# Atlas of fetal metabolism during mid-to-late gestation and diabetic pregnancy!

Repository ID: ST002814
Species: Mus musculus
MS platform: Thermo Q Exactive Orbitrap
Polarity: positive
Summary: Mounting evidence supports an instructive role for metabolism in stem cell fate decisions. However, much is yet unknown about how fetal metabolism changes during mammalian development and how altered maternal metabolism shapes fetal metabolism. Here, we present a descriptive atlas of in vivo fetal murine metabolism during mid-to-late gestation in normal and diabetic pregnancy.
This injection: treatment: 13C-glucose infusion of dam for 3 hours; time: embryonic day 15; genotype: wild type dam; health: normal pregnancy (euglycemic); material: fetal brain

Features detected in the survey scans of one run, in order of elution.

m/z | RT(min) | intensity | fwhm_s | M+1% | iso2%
212.062 | 0.24 | 5.6e4 | 21 | - | -
299.159 | 0.36 | 4.8e3 | 34 | - | -
171.120 | 0.41 | 6.4e3 | 17 | - | -
255.068 | 0.41 | 3.9e3 | 62 | - | -
209.153 | 0.41 | 3.5e3 | 34 | - | -
212.074 | 0.47 | 1.1e4 | 24 | - | -
570.455 | 0.53 | 4.4e3 | 21 | - | -
309.180 | 0.53 | 4.3e3 | 24 | - | -
460.033 | 0.53 | 4.0e3 | 21 | - | -
462.145 | 0.58 | 4.8e3 | 34 | - | -
212.014 | 0.64 | 5.6e4 | 57 | - | -
230.117 | 0.64 | 5.4e3 | 30 | - | -
135.117 | 0.69 | 5.3e3 | 58 | - | -
223.168 | 0.69 | 4.1e3 | 20 | - | -
212.178 | 0.75 | 6.6e4 | 34 | - | -
147.080 | 0.75 | 5.4e3 | 55 | - | -
257.099 | 0.75 | 4.8e3 | 62 | - | -
245.210 | 0.75 | 4.2e3 | 34 | - | -
280.153 | 0.75 | 4.1e3 | 55 | - | -
117.139 | 0.81 | 4.6e3 | 41 | - | -
231.133 | 0.81 | 4.1e3 | 37 | - | -
175.107 | 0.81 | 3.9e3 | 34 | - | -
194.154 | 0.87 | 6.0e3 | 31 | - | -
215.157 | 0.87 | 4.6e3 | 31 | - | -
212.174 | 0.92 | 3.6e4 | 14 | - | -
212.074 | 0.92 | 1.3e4 | 34 | - | -
212.069 | 0.92 | 1.1e4 | 65 | - | -
410.182 | 0.92 | 4.3e3 | 24 | - | -
257.062 | 0.92 | 4.1e3 | 55 | - | -
426.163 | 0.92 | 4.0e3 | 62 | - | -
421.198 | 0.92 | 4.0e3 | 17 | - | -
421.172 | 0.92 | 3.7e3 | 24 | - | -
212.065 | 0.98 | 1.4e4 | 48 | - | -
171.185 | 0.98 | 1.1e4 | 58 | - | -
201.185 | 0.98 | 4.8e3 | 44 | - | -
136.112 | 0.98 | 3.8e3 | 20 | - | -
212.131 | 1.04 | 4.1e4 | 27 | - | -
196.016 | 1.04 | 1.9e4 | 30 | - | -
262.123 | 1.04 | 5.7e3 | 55 | - | -
240.135 | 1.04 | 4.8e3 | 51 | - | -
162.112 | 1.04 | 4.7e3 | 62 | - | -
333.188 | 1.04 | 4.6e3 | 34 | - | -
190.116 | 1.04 | 3.8e3 | 27 | - | -
243.137 | 1.09 | 1.2e4 | 51 | - | -
113.964 | 1.09 | 8.2e3 | 21 | - | -
359.121 | 1.09 | 4.8e3 | 41 | - | -
229.126 | 1.09 | 4.5e3 | 51 | - | -
645.124 | 1.09 | 4.2e3 | 24 | - | -
206.102 | 1.09 | 4.1e3 | 20 | - | -
207.133 | 1.15 | 5.5e3 | 38 | - | -
104.074 | 1.15 | 4.9e3 | 21 | - | -
424.184 | 1.15 | 4.6e3 | 65 | - | -
185.128 | 1.15 | 4.3e3 | 14 | - | -
253.147 | 1.15 | 4.2e3 | 58 | - | -
212.174 | 1.21 | 4.8e4 | 10 | - | -
212.136 | 1.21 | 1.6e4 | 20 | - | -
370.185 | 1.21 | 4.5e3 | 27 | - | -
385.145 | 1.21 | 4.3e3 | 27 | - | -
315.157 | 1.26 | 1.3e5 | 64 | - | -
154.990 | 1.26 | 4.1e4 | 30 | - | -
212.177 | 1.32 | 8.5e4 | 13 | - | -
212.127 | 1.32 | 7.6e4 | 57 | - | -
212.062 | 1.37 | 6.9e4 | 23 | - | -
504.014 | 1.42 | 2.0e5 | 12 | - | -
886.556 | 1.42 | 1.8e5 | 12 | - | -
808.513 | 1.42 | 1.7e5 | 27 | - | -
876.558 | 1.42 | 1.7e5 | 18 | - | -
621.308 | 1.42 | 1.3e5 | 17 | - | -
126.079 | 1.42 | 1.1e5 | 15 | - | -
294.860 | 1.47 | 1.9e5 | 12 | - | -
818.603 | 1.47 | 1.7e5 | 32 | - | -
355.367 | 1.47 | 1.7e5 | 18 | - | -
794.565 | 1.47 | 1.6e5 | 20 | - | -
762.504 | 1.47 | 1.6e5 | 24 | - | -
371.315 | 1.47 | 1.6e5 | 24 | - | -
557.503 | 1.47 | 1.5e5 | 14 | - | -
700.490 | 1.47 | 1.4e5 | 29 | - | -
540.446 | 1.47 | 1.4e5 | 26 | - | -
92.508 | 1.47 | 1.3e5 | 12 | - | -
377.345 | 1.47 | 1.3e5 | 14 | - | -
752.555 | 1.47 | 1.2e5 | 35 | - | -
89.394 | 1.47 | 1.1e5 | 12 | - | -
738.505 | 1.47 | 1.1e5 | 17 | - | -
716.520 | 1.52 | 2.0e5 | 24 | - | -
388.341 | 1.52 | 1.9e5 | 20 | - | -
441.787 | 1.52 | 1.8e5 | 17 | 68 | -
496.420 | 1.52 | 1.8e5 | 21 | - | -
576.409 | 1.52 | 1.7e5 | 15 | - | -
856.579 | 1.52 | 1.7e5 | 26 | - | -
87.511 | 1.52 | 1.6e5 | 26 | - | -
87.175 | 1.52 | 1.6e5 | 18 | - | -
266.255 | 1.52 | 1.5e5 | 35 | - | -
90.177 | 1.52 | 1.4e5 | 23 | - | -
300.700 | 1.52 | 1.3e5 | 26 | - | -
862.627 | 1.52 | 1.3e5 | 23 | - | -
85.396 | 1.52 | 1.3e5 | 15 | - | -
584.472 | 1.52 | 1.2e5 | 15 | - | -
761.137 | 1.52 | 1.2e5 | 23 | - | -
75.389 | 1.52 | 9.4e4 | 15 | - | -
759.118 | 1.52 | 9.3e4 | 15 | - | -
396.310 | 1.56 | 2.1e5 | 32 | - | -
391.283 | 1.56 | 2.0e5 | 24 | - | -
450.378 | 1.56 | 1.9e5 | 29 | - | -
512.414 | 1.56 | 1.8e5 | 14 | - | -
570.456 | 1.56 | 1.8e5 | 21 | - | -
78.615 | 1.56 | 1.8e5 | 23 | - | -
424.362 | 1.56 | 1.8e5 | 11 | - | -
282.253 | 1.56 | 1.7e5 | 29 | - | -
732.441 | 1.56 | 1.6e5 | 18 | - | -
84.061 | 1.56 | 1.6e5 | 24 | - | -
468.388 | 1.56 | 1.6e5 | 27 | - | -
81.618 | 1.56 | 1.5e5 | 21 | - | -
336.310 | 1.56 | 1.5e5 | 23 | - | -
336.325 | 1.56 | 1.4e5 | 20 | - | -
344.261 | 1.56 | 1.3e5 | 29 | - | -
356.278 | 1.56 | 1.2e5 | 23 | - | -
650.437 | 1.56 | 8.4e4 | 32 | - | -
80.946 | 1.56 | 7.7e4 | 11 | - | -
313.320 | 1.61 | 2.0e5 | 48 | - | -
306.299 | 1.61 | 1.9e5 | 18 | - | -
246.152 | 1.61 | 1.7e5 | 12 | - | -
593.596 | 1.61 | 1.7e5 | 20 | - | -
701.557 | 1.61 | 1.7e5 | 20 | - | -
247.241 | 1.61 | 1.6e5 | 26 | - | -
359.314 | 1.61 | 1.6e5 | 48 | - | -
301.320 | 1.61 | 1.5e5 | 23 | - | -
712.553 | 1.61 | 1.5e5 | 18 | - | -
611.534 | 1.61 | 1.5e5 | 12 | - | -
729.588 | 1.61 | 1.5e5 | 29 | - | -
294.206 | 1.61 | 1.4e5 | 23 | - | -
267.122 | 1.61 | 1.4e5 | 23 | - | -
760.821 | 1.61 | 1.4e5 | 15 | - | -
295.273 | 1.61 | 1.2e5 | 21 | - | -
83.085 | 1.61 | 1.2e5 | 18 | - | -
311.163 | 1.61 | 1.1e5 | 26 | - | -
72.044 | 1.61 | 1.1e5 | 36 | - | -
184.169 | 1.61 | 1.1e5 | 21 | - | -
430.202 | 1.61 | 1.1e5 | 21 | - | -
341.315 | 1.61 | 1.0e5 | 18 | - | -
183.136 | 1.61 | 1.0e5 | 20 | - | -
820.615 | 1.61 | 9.3e4 | 24 | - | -
330.169 | 1.61 | 8.7e4 | 44 | - | -
153.091 | 1.66 | 1.9e5 | 39 | - | -
282.304 | 1.66 | 1.9e5 | 18 | - | -
380.336 | 1.66 | 1.8e5 | 26 | - | -
282.313 | 1.66 | 1.7e5 | 18 | - | -
858.598 | 1.66 | 1.6e5 | 32 | - | -
209.189 | 1.66 | 1.5e5 | 18 | - | -
323.305 | 1.66 | 1.5e5 | 26 | - | -
320.315 | 1.66 | 1.3e5 | 23 | - | -
287.221 | 1.66 | 1.3e5 | 14 | - | -
270.242 | 1.66 | 1.3e5 | 18 | - | -
720.549 | 1.66 | 1.1e5 | 32 | - | -
563.903 | 1.66 | 9.3e4 | 18 | - | -
313.175 | 1.66 | 8.6e4 | 71 | - | -
481.471 | 1.71 | 2.1e5 | 15 | - | -
228.195 | 1.71 | 1.9e5 | 38 | - | -
273.289 | 1.71 | 1.7e5 | 21 | - | -
438.297 | 1.71 | 1.7e5 | 24 | - | -
209.153 | 1.71 | 1.5e5 | 18 | - | -
71.085 | 1.71 | 1.3e5 | 29 | - | -
208.190 | 1.71 | 1.3e5 | 24 | - | -
432.237 | 1.71 | 1.2e5 | 30 | - | -
213.148 | 1.71 | 9.4e4 | 18 | - | -
480.307 | 1.76 | 2.0e5 | 21 | - | -
544.338 | 1.76 | 2.0e5 | 21 | - | -
107.070 | 1.76 | 1.9e5 | 21 | - | -
520.339 | 1.76 | 1.9e5 | 27 | - | -
142.122 | 1.76 | 1.8e5 | 23 | - | -
282.233 | 1.76 | 1.7e5 | 27 | - | -
280.311 | 1.76 | 1.7e5 | 15 | - | -
280.142 | 1.76 | 1.7e5 | 26 | - | -
307.237 | 1.76 | 1.5e5 | 21 | - | -
480.344 | 1.76 | 1.5e5 | 18 | - | -
224.185 | 1.76 | 1.5e5 | 18 | - | -
365.300 | 1.76 | 1.4e5 | 15 | - | -
300.289 | 1.76 | 1.4e5 | 33 | - | -
225.148 | 1.76 | 1.3e5 | 24 | - | -
325.248 | 1.76 | 1.2e5 | 12 | - | -
81.392 | 1.76 | 1.1e5 | 41 | - | -
254.247 | 1.76 | 1.0e5 | 15 | - | -
383.326 | 1.76 | 8.2e4 | 34 | - | -
115.075 | 1.76 | 7.4e4 | 15 | - | -
433.330 | 1.76 | 7.2e4 | 34 | - | -
109.101 | 1.81 | 1.9e5 | 29 | - | -
424.341 | 1.81 | 1.7e5 | 21 | - | -
266.205 | 1.81 | 1.6e5 | 15 | - | -
272.258 | 1.81 | 1.5e5 | 18 | - | -
230.340 | 1.81 | 1.5e5 | 12 | - | -
370.294 | 1.81 | 1.5e5 | 12 | - | -
226.180 | 1.81 | 1.4e5 | 27 | - | -
476.305 | 1.81 | 1.1e5 | 12 | - | -
169.122 | 1.81 | 1.0e5 | 24 | - | -
210.148 | 1.81 | 8.6e4 | 15 | - | -
155.106 | 1.86 | 1.8e5 | 33 | - | -
183.101 | 1.86 | 1.6e5 | 18 | - | -
224.164 | 1.86 | 1.1e5 | 21 | - | -
180.102 | 1.86 | 1.1e5 | 18 | - | -
141.091 | 1.86 | 1.0e5 | 21 | - | -
741.524 | 1.86 | 7.7e4 | 18 | - | -
